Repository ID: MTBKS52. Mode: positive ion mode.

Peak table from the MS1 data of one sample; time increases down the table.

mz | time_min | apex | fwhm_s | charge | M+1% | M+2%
112.520 | 12.89 | 2.9e1 | 37 | - | - | -
138.977 | 12.89 | 1.6e1 | 4 | - | - | -
141.001 | 12.90 | 2.6e1 | 5 | - | - | -
563.204 | 12.90 | 2.0e1 | 6 | - | - | -
158.968 | 12.91 | 3.7e1 | 30 | - | - | -
145.962 | 12.92 | 1.8e1 | 7 | - | - | -
385.301 | 12.93 | 2.9e1 | 3 | - | - | -
186.973 | 12.93 | 2.8e1 | 5 | - | - | -
243.890 | 12.93 | 2.1e1 | 11 | - | - | -
509.292 | 12.95 | 6.3e1 | 10 | - | - | -
531.268 | 12.96 | 2.3e1 | 6 | - | - | -
548.377 | 12.96 | 2.1e1 | 3 | - | - | -
223.994 | 12.96 | 1.9e1 | 5 | - | - | -
580.327 | 12.96 | 3.2e1 | 5 | - | - | -
614.489 | 12.96 | 1.7e1 | 6 | - | - | -
145.959 | 12.97 | 2.0e1 | 6 | - | - | -
334.318 | 12.98 | 2.1e1 | 4 | - | - | -
497.321 | 12.99 | 1.9e1 | 6 | - | - | -
742.496 | 12.99 | 1.9e1 | 5 | - | - | -
335.267 | 13.00 | 5.8e1 | 5 | - | - | -
113.019 | 13.00 | 2.8e1 | 10 | - | - | -
429.322 | 13.00 | 2.6e1 | 2 | - | - | -
467.225 | 13.00 | 2.4e1 | 3 | - | - | -
385.304 | 13.00 | 2.2e1 | 5 | - | - | -
503.284 | 13.00 | 2.1e1 | 5 | - | - | -
812.480 | 13.00 | 1.8e1 | 15 | - | - | -
693.466 | 13.01 | 5.4e1 | 11 | 1 | 54 | -
184.988 | 13.01 | 3.9e1 | 6 | - | - | -
623.377 | 13.01 | 2.7e1 | 5 | - | - | -
927.443 | 13.01 | 2.4e1 | 3 | - | - | -
813.483 | 13.01 | 1.6e1 | 8 | - | - | -
303.695 | 13.01 | 3.7e1 | 7 | - | - | -
901.485 | 13.02 | 3.6e1 | 12 | - | - | -
902.486 | 13.02 | 3.3e1 | 10 | - | - | -
271.091 | 13.02 | 3.1e1 | 6 | - | - | -
141.961 | 13.02 | 2.8e1 | 5 | - | - | -
678.492 | 13.02 | 2.5e1 | 4 | - | - | -
497.312 | 13.02 | 2.2e1 | 8 | - | - | -
464.728 | 13.02 | 1.9e1 | 6 | - | - | -
929.454 | 13.04 | 2.0e1 | 7 | - | - | -
241.889 | 13.04 | 2.0e1 | 4 | - | - | -
429.332 | 13.04 | 2.0e1 | 3 | - | - | -
926.452 | 13.05 | 3.0e1 | 7 | 1 | 85 | 35
902.977 | 13.05 | 2.2e1 | 9 | - | - | -
550.426 | 13.06 | 5.9e1 | 12 | - | - | -
901.498 | 13.06 | 3.4e1 | 6 | - | - | -
589.372 | 13.06 | 2.5e1 | 6 | - | - | -
749.421 | 13.06 | 1.8e1 | 4 | - | - | -
467.224 | 13.06 | 2.4e1 | 3 | - | - | -
855.525 | 13.07 | 2.1e1 | 9 | - | - | -
271.202 | 13.07 | 1.9e1 | 3 | - | - | -
829.455 | 13.08 | 2.2e1 | 5 | - | - | -
901.988 | 13.09 | 3.4e1 | 11 | - | - | -
145.955 | 13.09 | 2.5e1 | 6 | - | - | -
742.473 | 13.09 | 2.2e1 | 3 | 1 | 64 | -
595.302 | 13.10 | 6.0e1 | 6 | - | - | -
464.228 | 13.10 | 5.0e1 | 6 | 2 | 47 | -
545.394 | 13.11 | 5.0e1 | 12 | - | - | -
141.001 | 13.11 | 2.8e1 | 8 | - | - | -
634.458 | 13.11 | 2.5e1 | 7 | - | - | -
975.462 | 13.11 | 2.2e1 | 8 | - | - | -
968.446 | 13.11 | 1.6e1 | 4 | - | - | -
335.155 | 13.12 | 3.0e1 | 6 | - | - | -
590.433 | 13.12 | 2.3e1 | 5 | - | - | -
897.504 | 13.12 | 2.3e1 | 4 | - | - | -
595.312 | 13.13 | 5.4e1 | 7 | - | - | -
466.719 | 13.13 | 4.1e1 | 7 | - | - | -
112.519 | 13.13 | 2.7e1 | 8 | - | - | -
546.400 | 13.14 | 3.8e1 | 8 | - | - | -
855.510 | 13.14 | 1.8e1 | 5 | - | - | -
464.726 | 13.14 | 1.6e1 | 3 | - | - | -
335.267 | 13.15 | 4.0e1 | 5 | - | - | -
301.228 | 13.15 | 1.9e1 | 7 | - | - | -
261.225 | 13.15 | 1.7e1 | 2 | - | - | -
113.968 | 13.18 | 2.4e1 | 29 | - | - | -
100.013 | 13.18 | 2.0e1 | 8 | - | - | -
570.463 | 13.19 | 1.5e1 | 5 | - | - | -
491.178 | 13.20 | 2.5e1 | 5 | - | - | -
117.966 | 13.21 | 1.7e1 | 4 | - | - | -
142.993 | 13.21 | 1.6e1 | 6 | - | - | -
141.990 | 13.23 | 3.1e1 | 9 | - | - | -
143.964 | 13.23 | 4.2e1 | 9 | - | - | -
526.433 | 13.23 | 1.9e1 | 11 | - | - | -
435.253 | 13.25 | 4.2e1 | 5 | - | - | -
457.241 | 13.25 | 2.3e1 | 5 | - | - | -
101.073 | 13.25 | 1.8e1 | 25 | - | - | -
417.245 | 13.27 | 6.4e1 | 12 | - | - | -
545.389 | 13.27 | 4.1e1 | 6 | - | - | -
338.286 | 13.27 | 3.4e1 | 7 | - | - | -
435.264 | 13.28 | 3.2e1 | 9 | - | - | -
546.399 | 13.30 | 1.8e1 | 6 | - | - | -
182.969 | 13.31 | 3.1e1 | 3 | - | - | -
243.889 | 13.31 | 2.7e1 | 11 | - | - | -
338.291 | 13.32 | 3.2e1 | 4 | - | - | -
774.498 | 13.33 | 2.0e1 | 5 | - | - | -
141.001 | 13.34 | 3.1e1 | 8 | - | - | -
529.393 | 13.34 | 1.7e1 | 4 | - | - | -
723.479 | 13.34 | 1.7e1 | 10 | - | - | -
143.964 | 13.35 | 4.8e1 | 10 | - | - | -
744.490 | 13.35 | 1.6e1 | 5 | - | - | -
409.195 | 13.36 | 1.7e1 | 5 | - | - | -
141.992 | 13.37 | 2.4e1 | 7 | - | - | -
480.233 | 13.37 | 1.6e1 | 8 | - | - | -
184.991 | 13.38 | 5.6e1 | 46 | - | - | -
577.408 | 13.38 | 1.8e1 | 5 | - | - | -
139.996 | 13.39 | 6.1e1 | 6 | - | - | -
158.963 | 13.41 | 2.7e1 | 5 | - | - | -
113.018 | 13.44 | 3.4e1 | 32 | - | - | -
474.279 | 13.45 | 2.7e1 | 11 | - | - | -
142.994 | 13.45 | 1.6e1 | 13 | - | - | -
336.331 | 13.45 | 3.4e1 | 5 | - | - | -
141.000 | 13.45 | 3.4e1 | 12 | - | - | -
223.993 | 13.45 | 2.4e1 | 4 | - | - | -
505.258 | 13.46 | 5.3e1 | 6 | - | - | -
492.287 | 13.47 | 3.7e1 | 13 | - | - | -
474.271 | 13.48 | 2.8e1 | 6 | - | - | -
524.384 | 13.49 | 1.6e1 | 4 | - | - | -
241.895 | 13.49 | 1.6e1 | 4 | - | - | -
300.991 | 13.50 | 1.9e1 | 4 | - | - | -
464.215 | 13.50 | 3.1e1 | 4 | - | - | -
140.963 | 13.50 | 1.8e1 | 3 | - | - | -
290.616 | 13.51 | 3.2e1 | 7 | - | - | -
313.275 | 13.51 | 1.7e1 | 4 | - | - | -
184.993 | 13.52 | 4.7e1 | 5 | - | - | -
510.291 | 13.52 | 3.1e1 | 5 | - | - | -
417.252 | 13.52 | 2.9e1 | 5 | - | - | -
304.981 | 13.52 | 1.9e1 | 7 | - | - | -
270.103 | 13.53 | 5.0e1 | 7 | - | - | -
537.202 | 13.53 | 3.3e1 | 9 | - | - | -
443.345 | 13.53 | 2.5e1 | 4 | - | - | -
492.294 | 13.54 | 4.4e1 | 3 | - | - | -
888.542 | 13.54 | 3.2e1 | 4 | - | - | -
536.197 | 13.54 | 2.0e1 | 5 | - | - | -
101.075 | 13.56 | 2.2e1 | 5 | - | - | -
839.512 | 13.56 | 1.9e1 | 4 | - | - | -
530.406 | 13.56 | 2.9e1 | 8 | 1 | 48 | -
633.420 | 13.56 | 2.7e1 | 3 | - | - | -
965.553 | 13.57 | 4.6e1 | 11 | - | - | -
336.334 | 13.57 | 3.1e1 | 6 | - | - | -
600.435 | 13.57 | 2.4e1 | 5 | - | - | -
633.433 | 13.57 | 2.4e1 | 5 | - | - | -
578.203 | 13.57 | 2.2e1 | 4 | - | - | -
565.213 | 13.57 | 2.0e1 | 10 | - | - | -
889.552 | 13.57 | 1.8e1 | 7 | - | - | -
1021.460 | 13.57 | 1.7e1 | 5 | - | - | -
473.162 | 13.57 | 1.7e1 | 8 | - | - | -
673.436 | 13.57 | 1.6e1 | 8 | - | - | -
302.986 | 13.58 | 5.0e1 | 7 | - | - | -
291.617 | 13.58 | 2.4e1 | 8 | - | - | -
300.986 | 13.58 | 1.9e1 | 6 | - | - | -
531.279 | 13.59 | 3.1e1 | 9 | - | - | -
271.100 | 13.59 | 2.6e1 | 9 | - | - | -
538.199 | 13.59 | 1.9e1 | 9 | - | - | -
567.199 | 13.59 | 1.5e1 | 3 | - | - | -
474.285 | 13.60 | 2.3e1 | 5 | - | - | -
270.100 | 13.61 | 5.3e1 | 6 | - | - | -
541.196 | 13.61 | 4.4e1 | 6 | - | - | -
448.266 | 13.61 | 3.8e1 | 5 | - | - | -
540.201 | 13.61 | 3.1e1 | 10 | - | - | -
141.003 | 13.61 | 2.8e1 | 3 | - | - | -
578.209 | 13.61 | 2.3e1 | 4 | - | - | -
304.980 | 13.62 | 2.7e1 | 4 | - | - | -
506.265 | 13.62 | 2.4e1 | 13 | - | - | -
271.096 | 13.62 | 2.4e1 | 6 | 2 | 33 | -
141.991 | 13.62 | 2.2e1 | 5 | - | - | -
284.915 | 13.62 | 1.6e1 | 3 | - | - | -
448.255 | 13.63 | 3.4e1 | 5 | - | - | -
639.132 | 13.63 | 2.0e1 | 7 | - | - | -
443.347 | 13.64 | 1.7e1 | 5 | - | - | -
534.297 | 13.65 | 2.2e1 | 7 | - | - | -
145.956 | 13.65 | 2.0e1 | 6 | - | - | -
917.544 | 13.65 | 1.8e1 | 3 | - | - | -
263.238 | 13.66 | 2.6e1 | 6 | - | - | -
633.417 | 13.66 | 2.2e1 | 2 | - | - | -
111.523 | 13.68 | 5.7e1 | 114 | - | - | -
101.074 | 13.68 | 2.2e1 | 24 | - | - | -
145.962 | 13.69 | 2.0e1 | 5 | - | - | -
418.257 | 13.72 | 3.1e1 | 5 | - | - | -
113.017 | 13.72 | 3.0e1 | 9 | - | - | -
333.147 | 13.72 | 2.9e1 | 4 | - | - | -
277.223 | 13.73 | 5.4e1 | 5 | - | - | -
607.267 | 13.73 | 2.5e1 | 5 | - | - | -
457.244 | 13.73 | 1.9e1 | 7 | - | - | -
337.343 | 13.74 | 2.8e1 | 5 | - | - | -
141.962 | 13.76 | 2.2e1 | 5 | - | - | -
512.417 | 13.76 | 1.9e1 | 8 | - | - | -
556.463 | 13.76 | 1.9e1 | 5 | - | - | -
563.407 | 13.76 | 1.8e1 | 6 | - | - | -
184.990 | 13.77 | 5.8e1 | 21 | - | - | -
241.892 | 13.77 | 2.0e1 | 4 | - | - | -
571.479 | 13.77 | 1.6e1 | 4 | - | - | -
465.276 | 13.78 | 2.1e1 | 2 | - | - | -
399.311 | 13.78 | 1.7e1 | 7 | - | - | -
545.387 | 13.78 | 4.2e1 | 6 | 1 | 44 | -
141.988 | 13.78 | 3.5e1 | 4 | - | - | -
742.476 | 13.78 | 2.6e1 | 5 | - | - | -
790.608 | 13.78 | 1.8e1 | 6 | - | - | -
743.490 | 13.78 | 1.5e1 | 6 | - | - | -
186.985 | 13.80 | 3.0e1 | 10 | - | - | -
491.172 | 13.81 | 2.6e1 | 4 | - | - | -
284.919 | 13.81 | 1.9e1 | 7 | - | - | -
468.397 | 13.81 | 1.9e1 | 4 | - | - | -
186.980 | 13.82 | 3.2e1 | 4 | - | - | -
435.256 | 13.82 | 2.2e1 | 3 | - | - | -
100.013 | 13.82 | 2.1e1 | 32 | - | - | -
145.962 | 13.82 | 2.0e1 | 4 | - | - | -
243.890 | 13.83 | 3.4e1 | 11 | - | - | -
633.419 | 13.83 | 1.6e1 | 5 | - | - | -
526.429 | 13.83 | 1.6e1 | 4 | - | - | -
517.389 | 13.84 | 2.6e1 | 6 | - | - | -
418.254 | 13.84 | 1.8e1 | 5 | - | - | -
113.019 | 13.85 | 3.2e1 | 9 | - | - | -
408.374 | 13.85 | 2.4e1 | 5 | - | - | -
839.509 | 13.85 | 2.0e1 | 10 | - | - | -
563.395 | 13.85 | 1.8e1 | 4 | - | - | -
141.961 | 13.87 | 2.3e1 | 4 | - | - | -
165.993 | 13.87 | 1.7e1 | 10 | - | - | -
143.965 | 13.89 | 6.0e1 | 27 | - | - | -
140.999 | 13.90 | 4.4e1 | 18 | - | - | -
141.988 | 13.91 | 4.1e1 | 4 | - | - | -
245.884 | 13.91 | 2.0e1 | 10 | - | - | -
417.242 | 13.93 | 5.5e1 | 3 | - | - | -
337.277 | 13.93 | 3.5e1 | 7 | - | - | -
145.959 | 13.93 | 2.3e1 | 6 | - | - | -
702.538 | 13.93 | 1.9e1 | 9 | - | - | -
241.890 | 13.96 | 2.4e1 | 9 | - | - | -
284.919 | 13.97 | 1.9e1 | 3 | - | - | -
186.982 | 13.99 | 4.2e1 | 10 | - | - | -
617.431 | 14.00 | 6.3e1 | 4 | - | - | -
491.175 | 14.00 | 1.7e1 | 5 | - | - | -
531.390 | 14.00 | 1.6e1 | 5 | - | - | -
599.419 | 14.00 | 7.0e1 | 5 | - | - | -
600.420 | 14.00 | 5.8e1 | 3 | - | - | -
634.429 | 14.00 | 2.3e1 | 6 | 1 | 41 | -
550.394 | 14.01 | 3.2e1 | 5 | - | - | -
615.411 | 14.01 | 3.1e1 | 5 | - | - | -
839.521 | 14.02 | 2.2e1 | 4 | - | - | -
245.888 | 14.02 | 2.1e1 | 4 | - | - | -
570.465 | 14.02 | 1.9e1 | 3 | - | - | -
145.957 | 14.03 | 2.2e1 | 7 | - | - | -
158.965 | 14.03 | 2.0e1 | 7 | - | - | -
182.969 | 14.04 | 3.8e1 | 12 | - | - | -
143.964 | 14.05 | 6.8e1 | 10 | - | - | -
337.284 | 14.05 | 5.0e1 | 6 | - | - | -
223.994 | 14.06 | 2.9e1 | 14 | - | - | -
243.891 | 14.07 | 4.1e1 | 14 | - | - | -
485.116 | 14.07 | 2.9e1 | 4 | - | - | -
184.991 | 14.08 | 6.5e1 | 25 | - | - | -
263.243 | 14.08 | 6.4e1 | 7 | - | - | -
371.110 | 14.08 | 1.9e1 | 3 | - | - | -
337.278 | 14.09 | 6.3e1 | 5 | 1 | 26 | -
417.241 | 14.09 | 3.6e1 | 4 | - | - | -
491.171 | 14.09 | 1.8e1 | 3 | - | - | -
112.520 | 14.10 | 3.5e1 | 15 | - | - | -
101.073 | 14.12 | 2.8e1 | 13 | - | - | -
182.967 | 14.13 | 3.4e1 | 10 | - | - | -
338.157 | 14.14 | 4.2e1 | 4 | - | - | -
611.367 | 14.14 | 2.9e1 | 3 | - | - | -
115.971 | 14.14 | 2.3e1 | 12 | - | - | -
418.257 | 14.14 | 1.7e1 | 7 | - | - | -
610.379 | 14.15 | 4.8e1 | 5 | - | - | -
332.151 | 14.15 | 4.4e1 | 4 | - | - | -
195.140 | 14.15 | 2.6e1 | 4 | - | - | -
320.266 | 14.15 | 1.9e1 | 3 | - | - | -
374.309 | 14.16 | 3.9e1 | 3 | - | - | -
223.170 | 14.16 | 3.1e1 | 2 | - | - | -
209.163 | 14.16 | 1.7e1 | 4 | - | - | -
339.154 | 14.16 | 3.8e1 | 3 | - | - | -
243.219 | 14.16 | 3.0e1 | 4 | - | - | -
109.104 | 14.16 | 2.6e1 | 4 | - | - | -
123.122 | 14.16 | 2.2e1 | 4 | - | - | -
633.422 | 14.16 | 1.7e1 | 4 | - | - | -
601.427 | 14.17 | 2.8e1 | 4 | - | - | -
223.993 | 14.17 | 2.7e1 | 5 | - | - | -
570.456 | 14.19 | 1.9e1 | 4 | - | - | -
1045.623 | 14.20 | 4.4e1 | 5 | 1 | 88 | 78
101.072 | 14.20 | 2.2e1 | 7 | - | - | -
619.456 | 14.20 | 1.9e1 | 4 | - | - | -
867.329 | 14.21 | 4.3e1 | 5 | - | - | -
808.422 | 14.21 | 2.2e1 | 3 | - | - | -
760.398 | 14.21 | 1.9e1 | 4 | - | - | -
812.542 | 14.22 | 6.6e1 | 2 | - | - | -
707.411 | 14.22 | 6.5e1 | 6 | - | - | -
1445.924 | 14.22 | 4.6e1 | 4 | - | - | -
831.303 | 14.22 | 3.0e1 | 4 | - | - | -
1094.171 | 14.22 | 2.4e1 | 4 | - | - | -
815.398 | 14.22 | 6.8e1 | 9 | - | - | -
273.086 | 14.22 | 6.2e1 | 6 | - | - | -
425.292 | 14.22 | 4.9e1 | 4 | - | - | -
649.408 | 14.22 | 4.8e1 | 5 | - | - | -
768.390 | 14.22 | 4.7e1 | 5 | - | - | -
1438.970 | 14.22 | 4.7e1 | 3 | 1 | 61 | -
1451.397 | 14.22 | 4.3e1 | 3 | - | - | -
1451.905 | 14.22 | 3.5e1 | 3 | - | - | -
489.358 | 14.22 | 3.5e1 | 3 | - | - | -
754.523 | 14.22 | 3.3e1 | 4 | - | - | -
1477.870 | 14.22 | 3.2e1 | 6 | - | - | -
869.337 | 14.22 | 3.1e1 | 4 | - | - | -
1449.901 | 14.22 | 2.6e1 | 3 | - | - | -
817.404 | 14.22 | 2.3e1 | 7 | - | - | -
651.424 | 14.22 | 2.3e1 | 8 | - | - | -
571.256 | 14.22 | 1.9e1 | 3 | - | - | -
1444.938 | 14.23 | 6.9e1 | 7 | - | - | -
505.362 | 14.23 | 4.9e1 | 4 | - | - | -
798.556 | 14.23 | 4.4e1 | 4 | - | - | -
487.348 | 14.23 | 3.9e1 | 3 | - | - | -
1421.959 | 14.23 | 3.2e1 | 7 | - | - | -
587.349 | 14.23 | 3.0e1 | 5 | - | - | -
253.184 | 14.23 | 2.9e1 | 6 | - | - | -
407.280 | 14.23 | 2.2e1 | 2 | - | - | -
852.397 | 14.23 | 1.8e1 | 6 | - | - | -
383.198 | 14.24 | 5.0e1 | 8 | - | - | -
798.545 | 14.24 | 4.7e1 | 7 | - | - | -
513.400 | 14.24 | 4.2e1 | 8 | - | - | -
269.097 | 14.24 | 3.6e1 | 6 | - | - | -
708.410 | 14.24 | 2.4e1 | 4 | - | - | -
868.325 | 14.24 | 2.1e1 | 5 | - | - | -
552.415 | 14.24 | 2.0e1 | 6 | - | - | -
731.498 | 14.25 | 3.8e1 | 5 | - | - | -
726.431 | 14.25 | 3.2e1 | 5 | - | - | -
650.417 | 14.25 | 2.9e1 | 9 | - | - | -
727.410 | 14.25 | 2.8e1 | 5 | - | - | -
112.518 | 14.25 | 2.0e1 | 4 | - | - | -
690.445 | 14.25 | 1.9e1 | 4 | - | - | -
1010.529 | 14.25 | 1.6e1 | 4 | - | - | -
742.931 | 14.26 | 2.8e1 | 4 | - | - | -
751.444 | 14.26 | 2.2e1 | 7 | - | - | -
1009.033 | 14.26 | 1.7e1 | 2 | - | - | -
736.458 | 14.27 | 4.9e1 | 4 | - | - | -
487.353 | 14.27 | 3.4e1 | 6 | - | - | -
624.328 | 14.27 | 2.9e1 | 4 | - | - | -
254.091 | 14.27 | 2.5e1 | 5 | - | - | -
614.496 | 14.27 | 1.8e1 | 5 | - | - | -
352.327 | 14.27 | 6.5e1 | 5 | - | - | -
624.334 | 14.27 | 4.3e1 | 5 | - | - | -
534.417 | 14.27 | 3.5e1 | 4 | - | - | -
1215.719 | 14.27 | 2.4e1 | 5 | - | - | -
514.397 | 14.27 | 2.2e1 | 6 | - | - | -
694.464 | 14.28 | 7.2e1 | 3 | - | - | -
269.182 | 14.28 | 4.5e1 | 4 | - | - | -
562.332 | 14.28 | 4.5e1 | 4 | - | - | -
714.474 | 14.28 | 4.4e1 | 4 | - | - | -
272.206 | 14.28 | 3.8e1 | 6 | - | - | -
1731.916 | 14.28 | 1.6e1 | 3 | - | - | -
245.233 | 14.29 | 7.0e1 | 5 | - | - | -
434.255 | 14.29 | 3.2e1 | 6 | - | - | -
754.508 | 14.29 | 2.6e1 | 4 | - | - | -
839.513 | 14.29 | 1.8e1 | 5 | - | - | -
181.132 | 14.29 | 1.7e1 | 4 | - | - | -
561.344 | 14.30 | 6.0e1 | 4 | 2 | 71 | -
893.474 | 14.30 | 4.1e1 | 5 | - | - | -
894.462 | 14.30 | 3.1e1 | 3 | - | - | -
1253.640 | 14.30 | 2.4e1 | 6 | - | - | -
598.406 | 14.31 | 4.2e1 | 4 | - | - | -
649.416 | 14.31 | 3.3e1 | 5 | - | - | -
365.252 | 14.31 | 2.3e1 | 3 | - | - | -
233.156 | 14.31 | 1.9e1 | 5 | - | - | -
317.221 | 14.32 | 4.3e1 | 4 | - | - | -
582.409 | 14.32 | 4.2e1 | 3 | - | - | -
565.411 | 14.32 | 4.2e1 | 3 | - | - | -
895.441 | 14.32 | 3.4e1 | 3 | - | - | -
660.468 | 14.32 | 1.9e1 | 5 | - | - | -
184.991 | 14.32 | 6.3e1 | 18 | - | - | -
573.402 | 14.32 | 6.2e1 | 5 | 1 | 50 | -
143.965 | 14.32 | 4.9e1 | 15 | - | - | -
141.002 | 14.32 | 2.7e1 | 5 | - | - | -
158.974 | 14.32 | 2.0e1 | 9 | - | - | -
639.135 | 14.33 | 3.3e1 | 5 | - | - | -
631.417 | 14.33 | 2.8e1 | 4 | - | - | -
1023.479 | 14.34 | 3.8e1 | 6 | - | - | -
291.119 | 14.34 | 2.1e1 | 4 | - | - | -
528.329 | 14.35 | 1.9e1 | 3 | - | - | -
967.548 | 14.36 | 3.1e1 | 5 | - | - | -
100.012 | 14.36 | 2.4e1 | 5 | - | - | -
521.233 | 14.36 | 1.9e1 | 7 | - | - | -
484.284 | 14.37 | 4.3e1 | 6 | - | - | -
243.894 | 14.37 | 3.1e1 | 12 | - | - | -
142.997 | 14.37 | 1.6e1 | 10 | - | - | -
182.971 | 14.38 | 2.4e1 | 3 | - | - | -
641.121 | 14.38 | 2.3e1 | 5 | - | - | -
734.459 | 14.38 | 2.2e1 | 4 | - | - | -
542.188 | 14.39 | 3.5e1 | 4 | - | - | -
536.191 | 14.39 | 3.5e1 | 7 | - | - | -
1019.486 | 14.39 | 2.9e1 | 4 | - | - | -
580.205 | 14.39 | 2.2e1 | 5 | - | - | -
302.982 | 14.40 | 3.9e1 | 5 | - | - | -
538.199 | 14.40 | 3.9e1 | 7 | - | - | -
291.613 | 14.40 | 2.9e1 | 8 | - | - | -
245.892 | 14.40 | 1.7e1 | 5 | - | - | -
142.994 | 14.40 | 1.5e1 | 4 | - | - | -
1024.483 | 14.41 | 3.3e1 | 6 | 1 | 65 | -
449.262 | 14.42 | 6.8e1 | 6 | - | - | -
685.132 | 14.42 | 2.9e1 | 4 | - | - | -
781.334 | 14.42 | 2.4e1 | 3 | - | - | -
746.569 | 14.42 | 1.8e1 | 4 | - | - | -
502.228 | 14.43 | 7.0e1 | 16 | - | - | -
537.195 | 14.43 | 6.1e1 | 18 | - | - | -
538.189 | 14.43 | 3.4e1 | 7 | - | - | -
1043.455 | 14.43 | 1.6e1 | 3 | - | - | -
1023.464 | 14.44 | 6.8e1 | 10 | - | - | -
